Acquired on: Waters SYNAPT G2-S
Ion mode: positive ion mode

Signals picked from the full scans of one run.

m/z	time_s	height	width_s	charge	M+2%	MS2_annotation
663.4510	72	8.0e5	14	1	8	Tris(2,4-di-tert-butylphenyl)phosphate, C42H63O4P [M+H]+
721.5038	72	7.1e5	14	1	-
701.4071	72	2.9e5	14	1	-
608.3904	72	3.1e4	17	-	-
430.2421	76	3.2e5	17	-	-
285.2207	76	2.7e4	12	-	-
175.1482	76	1.7e4	12	-	-
385.2726	81	1.2e5	14	-	-
133.0859	81	2.0e4	22	-	-
283.1742	81	1.2e4	22	-	-
177.1121	81	1.2e4	22	-	-
783.4904	84	2.0e4	21	-	-
337.2730	84	1.5e4	17	-	-
770.4715	89	2.0e4	17	-	-
282.2783	89	1.9e4	21	-	-
309.2203	89	1.7e4	33	-	-
428.3502	89	1.2e4	12	-	-
360.3612	93	4.2e4	17	1	-
442.3304	93	1.4e4	17	-	-
304.2992	97	1.7e5	16	1	-
255.0648	97	1.6e5	25	-	-
575.5010	97	3.9e4	30	-	-
472.3403	97	1.9e4	21	-	-
240.2320	97	1.2e4	30	-	-
844.5223	102	6.8e5	18	-	-
843.5081	102	2.0e4	16	-	-
393.3140	102	1.3e4	34	-	-
794.5643	106	3.4e4	21	-	-
124.9998	106	2.4e4	13	-	-
476.2806	106	1.8e4	30	-	-
496.3385	111	7.2e6	14	-	-	LPC 16:0, C24H50NO7P [M+H]+
464.2809	111	1.9e6	25	-	-
184.0733	111	6.2e5	18	1	-
478.3273	111	5.3e5	14	-	-
526.3270	111	4.7e4	14	-	-
550.3267	111	4.3e4	18	-	-
385.2729	111	2.7e4	23	-	-
371.2568	111	2.5e4	30	-	-
623.5004	111	2.1e4	18	-	-
732.5501	111	2.1e4	56	1	-
764.5195	111	1.7e4	14	1	-
730.5349	111	1.6e4	51	1	-
399.3249	111	1.3e4	23	-	-
411.3246	111	1.3e4	26	-	-
480.2759	120	4.8e6	16	1	8
462.2657	120	3.1e6	16	1	-
496.2707	120	1.7e6	16	1	-
498.2853	120	8.6e5	12	1	6
478.2605	120	6.9e5	21	1	-
337.2517	120	4.1e5	16	1	-
460.2501	120	3.9e5	16	1	-
355.2622	120	1.9e5	16	1	-
335.2362	120	1.6e5	16	1	-
450.2655	120	1.2e5	16	1	-
319.2413	120	1.2e5	16	-	-
497.3029	120	9.3e4	16	-	-
126.0219	120	8.9e4	16	-	-
514.2816	120	8.6e4	17	1	-
353.2466	120	7.2e4	30	-	-
515.3114	120	7.2e4	16	1	9
317.2257	120	5.2e4	16	1	-
165.0698	120	3.2e4	16	-	-
223.1479	120	3.1e4	16	1	-
128.0621	120	2.7e4	25	-	-
141.0699	120	2.4e4	30	-	-
235.1478	120	2.3e4	16	-	-
227.1427	120	2.2e4	16	-	-
309.2568	120	2.2e4	16	1	-
179.0850	120	2.0e4	16	-	-
452.2787	120	1.8e4	12	-	-
152.0620	120	1.8e4	16	-	-
241.1584	120	1.7e4	16	-	-
155.0853	120	1.6e4	16	-	-
314.1413	120	1.6e4	16	-	-
574.3473	120	1.6e4	12	-	-
161.1325	120	1.6e4	16	-	-
183.1166	120	1.6e4	16	-	-
178.0773	120	1.6e4	16	-	-
169.1010	120	1.6e4	25	-	-
197.1321	120	1.5e4	16	-	-
300.1259	120	1.3e4	16	-	-
181.1012	120	1.3e4	16	-	-
157.1010	120	1.3e4	16	-	-
168.0809	120	1.3e4	16	-	-
193.1010	120	1.2e4	16	-	-
195.1164	120	1.2e4	16	-	-
263.1788	120	1.2e4	16	-	-
142.0768	120	1.2e4	16	-	-
167.0850	120	1.2e4	16	-	-
249.1634	120	1.1e4	16	-	-
552.2368	123	3.1e5	17	1	-
536.2620	123	6.7e4	17	1	-
590.1925	123	4.7e4	21	1	-
574.2185	123	3.6e4	21	1	-
572.3339	123	3.3e4	12	-	-
688.3425	123	2.2e4	17	1	-
644.3737	123	1.9e4	21	1	-
394.1481	127	5.4e4	17	1	-
476.2445	127	2.7e4	21	1	-
664.3429	127	1.8e4	35	1	14
